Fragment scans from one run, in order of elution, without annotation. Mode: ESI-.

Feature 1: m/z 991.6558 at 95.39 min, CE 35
BEGIN PEAKS
945.2881,1.00
652.5212,0.34
865.9850,0.29
972.1946,0.20
476.7514,0.17
446.4435,0.17
677.7754,0.15
690.0809,0.14
760.1286,0.10
692.6895,0.10
888.8232,0.09
725.0302,0.09
661.4661,0.07
959.7904,0.07
707.3868,0.06
688.8616,0.04
630.7817,0.04
379.3057,0.04
947.3806,0.04
668.5719,0.03
634.4709,0.02
END PEAKS

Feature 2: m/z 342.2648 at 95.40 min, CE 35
BEGIN PEAKS
312.3043,1.00
268.2860,0.11
323.2409,0.03
END PEAKS

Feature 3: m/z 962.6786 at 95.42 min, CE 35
BEGIN PEAKS
622.5352,1.00
597.2130,0.81
945.1611,0.47
699.8585,0.47
945.8754,0.43
851.5541,0.39
694.3145,0.35
663.7724,0.32
919.5430,0.31
571.2307,0.31
437.6615,0.25
599.5743,0.23
842.6083,0.19
481.5151,0.17
927.7673,0.14
843.2563,0.13
872.6359,0.12
633.5434,0.10
788.2388,0.09
602.5516,0.07
END PEAKS

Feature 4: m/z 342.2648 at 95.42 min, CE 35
BEGIN PEAKS
312.3058,1.00
268.2871,0.10
280.3477,0.08
255.3110,0.02
323.3386,0.02
END PEAKS

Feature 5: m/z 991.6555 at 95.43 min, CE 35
BEGIN PEAKS
945.3372,1.00
351.1865,0.13
453.3658,0.10
707.0152,0.09
353.3302,0.08
566.5718,0.07
661.2402,0.06
973.8975,0.06
914.1487,0.05
790.8468,0.05
632.6730,0.05
895.1832,0.04
972.0085,0.04
875.8125,0.04
745.8376,0.03
367.3602,0.03
635.2657,0.03
516.2081,0.03
623.3871,0.02
692.4847,0.02
END PEAKS

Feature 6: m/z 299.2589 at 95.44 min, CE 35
BEGIN PEAKS
283.3103,1.00
255.3079,0.46
253.2873,0.12
281.3296,0.11
141.0615,0.08
142.1132,0.05
143.1046,0.03
156.1862,0.02
157.1745,0.02
END PEAKS

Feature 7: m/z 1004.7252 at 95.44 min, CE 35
BEGIN PEAKS
962.1691,1.00
968.5276,0.82
970.4084,0.78
793.6150,0.56
808.7488,0.52
988.8724,0.49
747.1027,0.48
578.7236,0.31
650.3411,0.29
916.7365,0.26
436.1882,0.25
831.9458,0.22
985.9844,0.20
869.7123,0.19
988.0388,0.15
739.5448,0.15
END PEAKS

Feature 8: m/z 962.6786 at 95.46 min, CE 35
BEGIN PEAKS
862.8437,1.00
830.0005,0.41
500.1729,0.40
917.7424,0.35
827.6270,0.34
735.8635,0.33
667.3480,0.28
927.7368,0.19
407.2831,0.13
859.8437,0.12
601.4466,0.10
725.5517,0.09
END PEAKS

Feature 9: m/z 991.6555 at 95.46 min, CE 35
BEGIN PEAKS
945.2192,1.00
652.6877,0.31
635.0920,0.29
828.7625,0.15
874.5481,0.15
688.7983,0.14
945.8741,0.13
673.2020,0.13
707.0447,0.13
829.6803,0.10
666.9572,0.10
974.0127,0.08
913.8430,0.08
395.6838,0.08
507.6660,0.08
660.0555,0.06
663.3448,0.06
958.5409,0.05
679.5212,0.04
882.8206,0.04
972.6792,0.04
685.4736,0.04
928.4799,0.04
923.1639,0.04
952.3914,0.03
689.4493,0.02
668.1108,0.02
END PEAKS

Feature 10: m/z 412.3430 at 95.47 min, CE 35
BEGIN PEAKS
130.0769,1.00
368.4158,0.43
366.4476,0.19
131.0668,0.10
395.4091,0.06
394.4875,0.04
END PEAKS

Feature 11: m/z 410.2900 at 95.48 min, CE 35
BEGIN PEAKS
281.2745,1.00
392.4225,0.83
391.3200,0.26
127.9236,0.22
342.4027,0.07
129.9784,0.06
365.7893,0.03
389.3238,0.02
END PEAKS

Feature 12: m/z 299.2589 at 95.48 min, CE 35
BEGIN PEAKS
283.3072,1.00
255.2776,0.45
282.3333,0.20
254.3206,0.16
253.3106,0.13
281.3044,0.10
142.1611,0.08
141.1110,0.06
143.1660,0.05
155.2020,0.03
END PEAKS

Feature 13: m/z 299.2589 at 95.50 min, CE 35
BEGIN PEAKS
281.2939,1.00
253.2784,0.59
141.0411,0.14
254.3094,0.12
155.1701,0.04
139.0327,0.03
END PEAKS

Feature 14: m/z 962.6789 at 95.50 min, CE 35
BEGIN PEAKS
904.7091,1.00
637.6486,0.85
945.2056,0.73
789.6568,0.60
861.5432,0.60
917.0709,0.56
874.1621,0.48
518.2909,0.32
639.5185,0.30
634.6159,0.30
681.5337,0.30
927.6705,0.28
459.2784,0.25
827.3030,0.23
323.8025,0.14
585.4285,0.12
683.1293,0.10
END PEAKS

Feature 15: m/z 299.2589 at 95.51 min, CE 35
BEGIN PEAKS
283.2801,1.00
282.3270,0.49
253.2735,0.14
141.1076,0.09
142.1699,0.08
156.0896,0.04
155.1286,0.02
END PEAKS

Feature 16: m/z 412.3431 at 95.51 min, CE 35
BEGIN PEAKS
129.9682,1.00
368.4100,0.54
366.4339,0.23
394.3802,0.09
131.0057,0.08
395.3234,0.07
350.3694,0.04
END PEAKS

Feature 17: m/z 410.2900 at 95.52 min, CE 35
BEGIN PEAKS
281.3151,1.00
392.3806,0.74
366.3857,0.32
127.9634,0.25
129.9937,0.09
342.3429,0.08
390.7903,0.03
389.3334,0.02
END PEAKS

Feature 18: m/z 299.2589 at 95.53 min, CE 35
BEGIN PEAKS
281.2913,1.00
253.2987,0.59
282.3009,0.24
141.1453,0.17
155.1235,0.05
139.0960,0.03
END PEAKS

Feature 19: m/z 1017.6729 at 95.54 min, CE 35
BEGIN PEAKS
999.2903,1.00
695.7909,0.87
712.8221,0.69
997.0566,0.59
682.8569,0.59
942.0056,0.52
706.7246,0.46
982.1987,0.32
959.9683,0.28
1000.6079,0.23
957.4982,0.17
END PEAKS

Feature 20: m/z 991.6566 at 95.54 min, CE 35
BEGIN PEAKS
945.1453,1.00
946.1992,0.53
974.6558,0.10
368.7157,0.09
760.2711,0.09
830.6206,0.08
973.6207,0.07
654.2077,0.06
649.6869,0.06
614.4602,0.06
464.4357,0.05
379.2931,0.05
918.6880,0.05
861.5295,0.04
688.8956,0.04
323.2621,0.04
972.1326,0.04
635.0546,0.03
653.4272,0.03
636.1144,0.02
END PEAKS

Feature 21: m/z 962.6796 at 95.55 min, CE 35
BEGIN PEAKS
946.0996,1.00
683.6119,0.54
682.6144,0.42
919.3774,0.35
896.7731,0.34
629.5024,0.29
653.6984,0.26
850.1793,0.19
841.5307,0.19
563.2886,0.18
569.4169,0.17
529.5523,0.15
886.5059,0.15
876.5242,0.12
419.1379,0.12
860.0903,0.11
920.9339,0.09
946.8727,0.09
633.3978,0.06
END PEAKS

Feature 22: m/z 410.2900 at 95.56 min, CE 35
BEGIN PEAKS
281.3195,1.00
392.4078,0.78
391.3536,0.36
366.3824,0.35
127.9965,0.22
342.3857,0.09
129.9943,0.07
389.3971,0.02
END PEAKS

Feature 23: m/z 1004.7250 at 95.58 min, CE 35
BEGIN PEAKS
986.0067,1.00
969.7502,0.91
683.5642,0.80
658.2566,0.46
380.7439,0.29
931.2732,0.29
987.2761,0.27
876.0438,0.26
395.3639,0.23
653.8067,0.23
707.4126,0.15
794.1654,0.14
585.3657,0.13
744.3098,0.13
682.2009,0.10
959.7471,0.08
754.6019,0.08
917.8040,0.08
677.6306,0.07
404.9846,0.06
END PEAKS

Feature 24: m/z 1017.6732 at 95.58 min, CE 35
BEGIN PEAKS
545.8984,1.00
945.5227,0.68
652.8112,0.63
695.6294,0.43
900.0525,0.38
837.4611,0.35
717.5327,0.32
958.9436,0.30
751.6290,0.26
971.3251,0.24
955.4491,0.18
996.8103,0.18
311.3625,0.14
846.7067,0.12
END PEAKS

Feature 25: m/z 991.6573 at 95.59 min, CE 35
BEGIN PEAKS
945.2749,1.00
946.5249,0.25
689.2992,0.06
901.1080,0.05
309.2636,0.04
668.5189,0.03
517.8452,0.03
974.0560,0.03
653.0634,0.03
707.3288,0.02
924.7218,0.02
END PEAKS

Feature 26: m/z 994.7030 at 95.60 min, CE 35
BEGIN PEAKS
958.6691,1.00
796.6847,0.03
634.7380,0.02
778.4583,0.02
END PEAKS

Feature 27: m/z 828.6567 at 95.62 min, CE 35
BEGIN PEAKS
782.4764,1.00
760.2418,0.08
792.9785,0.07
393.7769,0.07
768.5367,0.05
600.7379,0.03
528.2858,0.03
810.6633,0.03
573.9521,0.02
END PEAKS

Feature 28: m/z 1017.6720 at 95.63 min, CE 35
BEGIN PEAKS
605.6261,1.00
957.7489,0.85
537.4407,0.59
703.5037,0.57
917.8206,0.56
695.4587,0.55
694.7147,0.41
996.8767,0.41
868.8378,0.26
959.2700,0.22
529.4828,0.20
969.9731,0.14
END PEAKS

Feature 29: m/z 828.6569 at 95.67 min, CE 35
BEGIN PEAKS
782.5887,1.00
760.7100,0.09
790.6783,0.08
810.6219,0.07
255.0039,0.05
723.0258,0.03
581.9137,0.03
792.2039,0.02
617.5093,0.02
632.6976,0.02
END PEAKS

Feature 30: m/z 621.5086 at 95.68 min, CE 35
BEGIN PEAKS
299.3044,1.00
321.3039,0.24
319.2714,0.19
357.3403,0.03
281.3025,0.02
END PEAKS

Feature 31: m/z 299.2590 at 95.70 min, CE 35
BEGIN PEAKS
281.3477,1.00
253.2615,0.54
141.1187,0.12
155.0812,0.04
END PEAKS

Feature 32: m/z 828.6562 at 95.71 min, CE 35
BEGIN PEAKS
782.5002,1.00
760.4557,0.17
792.5181,0.15
810.3315,0.09
790.5141,0.08
738.5799,0.04
369.0866,0.03
367.6746,0.03
484.4407,0.03
393.3564,0.03
516.5839,0.03
498.0272,0.02
640.3204,0.02
546.4204,0.02
END PEAKS

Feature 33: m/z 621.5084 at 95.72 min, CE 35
BEGIN PEAKS
321.2841,1.00
319.3918,0.73
357.2492,0.32
603.7404,0.09
411.2562,0.07
339.1450,0.07
602.2154,0.05
585.3749,0.05
297.2806,0.05
304.9998,0.05
393.7349,0.04
561.5257,0.03
603.0270,0.03
590.5858,0.03
591.7985,0.03
548.3471,0.02
316.2726,0.02
END PEAKS

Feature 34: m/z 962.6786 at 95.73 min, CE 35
BEGIN PEAKS
769.9227,1.00
851.5153,0.94
873.9666,0.83
682.7237,0.83
427.2236,0.59
920.9702,0.51
683.8626,0.45
895.9869,0.42
900.4219,0.39
589.9241,0.34
742.7808,0.34
928.6243,0.27
614.6505,0.26
844.7647,0.24
892.5822,0.22
552.4286,0.20
945.7789,0.20
919.1619,0.14
END PEAKS

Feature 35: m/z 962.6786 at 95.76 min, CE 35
BEGIN PEAKS
619.2105,1.00
621.6836,0.95
637.9445,0.92
862.3237,0.87
636.8864,0.76
638.5551,0.73
379.7375,0.44
926.8892,0.44
746.4582,0.41
759.9096,0.37
409.4966,0.32
808.5425,0.30
536.6807,0.25
703.8493,0.21
797.6102,0.21
495.8010,0.21
766.7487,0.18
916.7867,0.16
END PEAKS

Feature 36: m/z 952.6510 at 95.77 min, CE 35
BEGIN PEAKS
916.5375,1.00
END PEAKS

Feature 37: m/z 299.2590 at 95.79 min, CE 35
BEGIN PEAKS
281.2924,1.00
253.2639,0.64
141.1252,0.12
155.1719,0.05
282.2774,0.03
139.0064,0.03
END PEAKS

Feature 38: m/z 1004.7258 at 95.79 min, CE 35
BEGIN PEAKS
968.5918,1.00
682.7755,0.30
848.4689,0.08
689.7325,0.05
899.9940,0.04
578.6256,0.04
788.6685,0.03
967.5215,0.03
894.2761,0.03
696.4463,0.03
END PEAKS

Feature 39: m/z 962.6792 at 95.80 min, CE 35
BEGIN PEAKS
858.8746,1.00
782.4869,0.94
799.7498,0.86
902.2410,0.79
394.8322,0.73
893.9168,0.69
701.5663,0.69
779.7801,0.58
679.4864,0.56
738.3104,0.40
917.0651,0.38
717.4075,0.38
742.0071,0.32
723.7207,0.29
903.1833,0.27
943.8941,0.25
595.4565,0.23
908.4768,0.22
637.8632,0.21
680.5566,0.18
END PEAKS

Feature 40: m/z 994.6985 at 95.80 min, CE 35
BEGIN PEAKS
958.6010,1.00
959.6064,0.53
778.5922,0.02
796.6758,0.02
END PEAKS

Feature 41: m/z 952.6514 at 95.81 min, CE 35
BEGIN PEAKS
916.5644,1.00
736.5709,0.04
754.5815,0.03
END PEAKS

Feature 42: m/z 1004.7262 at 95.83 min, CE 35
BEGIN PEAKS
968.6758,1.00
788.3729,0.73
682.7205,0.50
968.0701,0.46
679.5553,0.31
832.7743,0.15
312.2023,0.11
986.4866,0.06
END PEAKS

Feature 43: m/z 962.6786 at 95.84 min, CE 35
BEGIN PEAKS
943.9968,1.00
589.8745,0.46
647.5361,0.45
888.4395,0.41
339.2124,0.35
926.1688,0.35
605.7359,0.34
870.5866,0.30
799.7390,0.29
800.4288,0.26
924.5191,0.26
743.9129,0.24
787.8674,0.22
594.8976,0.21
661.8813,0.14
END PEAKS

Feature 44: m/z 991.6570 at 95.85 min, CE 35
BEGIN PEAKS
945.4363,1.00
944.7964,0.29
849.4357,0.07
757.5874,0.05
407.1287,0.05
735.6064,0.05
712.4744,0.05
634.8096,0.04
947.7339,0.04
888.4105,0.04
838.8590,0.04
780.5441,0.04
666.3754,0.04
941.5581,0.03
955.7510,0.03
751.9458,0.02
810.6102,0.02
END PEAKS

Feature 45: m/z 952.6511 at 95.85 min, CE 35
BEGIN PEAKS
916.6285,1.00
754.5126,0.04
736.4990,0.02
END PEAKS

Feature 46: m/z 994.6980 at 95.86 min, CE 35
BEGIN PEAKS
959.6099,1.00
958.6469,0.85
960.7019,0.36
780.7241,0.03
798.7188,0.03
778.7555,0.03
797.7556,0.02
796.7028,0.02
END PEAKS

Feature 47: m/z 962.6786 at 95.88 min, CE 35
BEGIN PEAKS
526.8663,1.00
918.5984,0.59
607.3875,0.58
945.7692,0.56
945.0097,0.47
737.6486,0.39
816.1576,0.35
788.2187,0.31
916.7631,0.30
917.6992,0.23
633.5247,0.22
513.4238,0.21
800.2902,0.18
919.5399,0.14
END PEAKS

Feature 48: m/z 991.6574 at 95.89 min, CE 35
BEGIN PEAKS
945.4198,1.00
689.1486,0.45
422.7358,0.34
552.1553,0.15
618.7657,0.14
446.4413,0.13
881.1061,0.11
906.9805,0.09
666.6635,0.08
505.4246,0.08
665.4034,0.08
828.8071,0.08
511.4413,0.07
366.6935,0.06
860.1946,0.06
947.3805,0.06
653.3373,0.05
892.9464,0.05
END PEAKS

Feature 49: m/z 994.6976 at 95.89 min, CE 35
BEGIN PEAKS
959.6356,1.00
958.6079,0.70
960.7238,0.39
797.5695,0.02
END PEAKS

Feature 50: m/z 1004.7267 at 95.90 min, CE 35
BEGIN PEAKS
968.4871,1.00
986.2144,0.27
970.4717,0.19
806.8881,0.13
706.3475,0.05
989.4395,0.05
876.0894,0.05
774.8323,0.05
794.0183,0.05
END PEAKS

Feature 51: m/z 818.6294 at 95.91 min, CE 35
BEGIN PEAKS
782.6673,1.00
620.7114,0.21
731.3950,0.14
800.3546,0.09
782.0302,0.05
464.3505,0.04
518.6062,0.03
479.6922,0.02
698.6979,0.02
END PEAKS

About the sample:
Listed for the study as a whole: food metagenome, blank sample
MS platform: LTQ-FT (Thermo Fisher Scientific)
Sample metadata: food: Cheese (Parmesan); organism: food metagenome
Project: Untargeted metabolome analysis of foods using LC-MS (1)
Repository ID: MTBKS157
